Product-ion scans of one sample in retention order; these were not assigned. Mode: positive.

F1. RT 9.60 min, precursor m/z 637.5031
strong (>30%): 637.500
medium (5-30%): 635.526 339.283 281.245
weak (<5%): 230.123 255.234 243.121 167.143 383.265 383.230 227.197 83.047 311.204 161.096 159.118 269.097 251.185 169.121 337.101 368.391 143.104 495.396

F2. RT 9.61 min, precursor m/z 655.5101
strong (>30%): 655.513
medium (5-30%): 203.129 653.486 188.078 157.122 131.066 249.117 175.116 159.115
weak (<5%): 403.241 217.164 251.165 307.257 87.047 203.183 293.240 317.180 199.150 204.131 415.306 262.265 320.218

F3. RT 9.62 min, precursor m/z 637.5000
strong (>30%): 637.504 635.521
medium (5-30%): 618.616 293.178 277.175 121.103
weak (<5%): 175.133 281.257 97.100 249.197 95.085 314.209 366.211 238.184 617.626 579.396 212.128 185.096 257.232 383.284 242.198 323.331

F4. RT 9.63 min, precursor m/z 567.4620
strong (>30%): 567.462 565.565 310.314 282.273
medium (5-30%): 311.306 123.084 309.331 565.493 233.174 313.262 327.329 564.557 175.138 299.314 256.244 177.137 117.092 193.117 137.123 548.476 273.257 283.281

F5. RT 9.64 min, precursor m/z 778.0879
strong (>30%): 693.989
medium (5-30%): 778.091 736.046 561.968 429.953 227.204 581.974 267.234 213.186 541.968 297.932 179.105 339.210 187.099 281.259 225.938 317.940 427.947 281.240 337.942 255.232 419.988

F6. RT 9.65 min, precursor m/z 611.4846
strong (>30%): 611.483
medium (5-30%): 281.247 165.091 285.257
weak (<5%): 141.175 296.157 85.061 109.105 189.118 223.064 309.156 209.114 327.192 255.985 591.570 255.231 372.110 203.176 310.323 591.615 253.222 309.277

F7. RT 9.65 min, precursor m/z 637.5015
strong (>30%): 637.499
medium (5-30%): 635.519 209.080 95.078 256.231 618.615 277.089 282.250 322.181 367.214 232.171 268.264 307.260 620.465 409.188 112.082 177.124 305.221 111.118 278.177 250.244 411.367

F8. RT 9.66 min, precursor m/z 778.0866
strong (>30%): 693.996 281.251 778.087
medium (5-30%): 736.031 317.938 694.994 561.959 228.202 429.951 233.177 117.092 774.564 409.953 218.153 449.963 337.945 241.216 255.226 253.923 455.292 737.061 177.121

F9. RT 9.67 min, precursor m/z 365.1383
strong (>30%): 365.143
medium (5-30%): 141.093 179.144 263.199 247.093 193.046 199.147 175.133 363.156 331.185

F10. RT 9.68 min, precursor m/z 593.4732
strong (>30%): 593.475
medium (5-30%): 310.307 355.065
weak (<5%): 339.244 255.237 256.240 296.266 591.503 227.197 141.092 111.118 228.197 107.087 231.133 325.343 299.067 426.261 98.068 175.147 199.173 591.301 184.104

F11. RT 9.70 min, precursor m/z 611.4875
strong (>30%): 611.487
medium (5-30%): 117.092 609.448 371.094 609.562 283.264 282.272 488.313 591.505 180.107 311.250 305.245 157.128 263.232 361.022 318.945 310.318 233.221 283.284 267.117 165.094 280.309

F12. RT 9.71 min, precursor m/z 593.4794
strong (>30%): 593.480
medium (5-30%): 310.307 307.265 226.220 237.154 293.176 311.296
weak (<5%): 266.222 591.484 284.289 364.256 312.261 337.261 520.443 371.106 285.281 145.088 327.289 111.114 322.352 124.089 241.226

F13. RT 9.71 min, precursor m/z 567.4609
strong (>30%): 567.454 282.279 310.312 565.562
medium (5-30%): 311.316 281.295 299.304 283.284 309.327 312.311 156.093 285.296
weak (<5%): 328.338 327.339 257.230 193.124 300.311 173.151 111.045 196.181

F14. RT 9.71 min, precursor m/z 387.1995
strong (>30%): 387.201
medium (5-30%): 161.044 369.190 341.191 251.163 329.004 368.400 369.382 311.186 367.134 215.151 255.153 309.202
weak (<5%): 273.199 385.269 196.786

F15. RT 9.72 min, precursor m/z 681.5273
strong (>30%): 681.524
medium (5-30%): 679.514 513.260 379.256 195.148 191.132 679.456 251.122 227.224 401.129 262.161 359.100 455.341 519.372 247.247 337.237
weak (<5%): 314.344 514.264 255.227 281.243 338.236 243.898

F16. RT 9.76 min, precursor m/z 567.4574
strong (>30%): 567.457 565.566 282.278 310.311
medium (5-30%): 327.338 281.291 311.311 283.280 309.329 299.306
weak (<5%): 255.230 281.248 227.176 153.093 564.501 528.523 175.138 295.264 301.310 354.268 205.142 515.550

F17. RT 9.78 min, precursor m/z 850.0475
strong (>30%): 808.003
medium (5-30%): 850.050 809.008 675.983 676.995 655.978 227.929
weak (<5%): 339.942 563.965 236.961 583.983

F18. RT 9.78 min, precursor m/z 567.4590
strong (>30%): 567.458 282.277 565.566 310.313
medium (5-30%): 311.308 283.290 327.335 300.312 278.284 153.133 550.509 409.391 551.520 183.114 332.319 111.081 252.283 141.097 499.464 209.188
weak (<5%): 309.323 311.344

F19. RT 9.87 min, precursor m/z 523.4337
strong (>30%): 523.433
medium (5-30%): 324.332 95.083
weak (<5%): 269.249 157.122 279.231 317.283 113.098 306.143 240.238 167.189 271.253 95.070 295.099 135.119 411.358 521.360 241.235 211.131 337.156 521.318 235.131

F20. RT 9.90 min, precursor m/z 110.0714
strong (>30%): 110.077
medium (5-30%): 109.075 109.731

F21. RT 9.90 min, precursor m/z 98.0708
strong (>30%): 98.072
medium (5-30%): 97.080

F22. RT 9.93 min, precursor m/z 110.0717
strong (>30%): 110.072
medium (5-30%): 109.073

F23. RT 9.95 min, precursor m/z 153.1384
strong (>30%): 153.139
medium (5-30%): 111.091

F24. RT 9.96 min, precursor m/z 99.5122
strong (>30%): 88.005 97.009
medium (5-30%): 89.950 90.947 91.010 97.950

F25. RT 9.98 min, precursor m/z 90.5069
strong (>30%): 88.004 87.005 78.998 89.003 79.016

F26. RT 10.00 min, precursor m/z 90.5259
strong (>30%): 88.002 87.003 79.995 81.936

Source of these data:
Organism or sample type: Homo sapiens
Acquired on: maXis
Preparation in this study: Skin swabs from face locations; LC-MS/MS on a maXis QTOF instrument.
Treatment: Colgate facial cleanser
Material: facial skin swab
Time: day 1, 0 hours after first use
Study: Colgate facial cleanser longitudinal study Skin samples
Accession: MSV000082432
